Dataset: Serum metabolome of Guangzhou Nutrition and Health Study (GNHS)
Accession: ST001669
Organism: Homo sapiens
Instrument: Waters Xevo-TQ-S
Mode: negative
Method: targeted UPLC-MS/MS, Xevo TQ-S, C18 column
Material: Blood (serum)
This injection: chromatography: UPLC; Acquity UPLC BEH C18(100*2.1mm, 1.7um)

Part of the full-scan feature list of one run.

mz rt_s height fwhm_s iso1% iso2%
211.000 64 5.5e3 1 - -
209.000 64 9.1e3 1 - -
209.000 70 1.3e7 1 - -
211.000 70 2.9e6 1 - -
179.900 76 4.3e4 2 - -
209.000 77 9.4e5 5 - -
211.000 78 2.4e5 5 - -
179.900 87 6.4e4 3 - -
211.000 90 3.6e3 1 - -
209.000 92 1.7e4 1 - -
299.000 93 3.6e3 2 - -
251.000 94 7.8e4 3 - -
209.000 94 2.2e4 1 - -
299.000 95 1.9e4 2 - -
209.000 98 2.9e4 1 - -
336.000 98 1.1e2 2 - -
251.000 101 6.9e3 1 - -
179.900 103 6.7e4 2 - -
330.000 104 3.2e3 2 - -
209.000 107 2.6e4 2 - -
330.000 110 1.1e5 3 - -
179.900 115 7.7e4 4 - -
209.000 117 8.3e3 3 - -
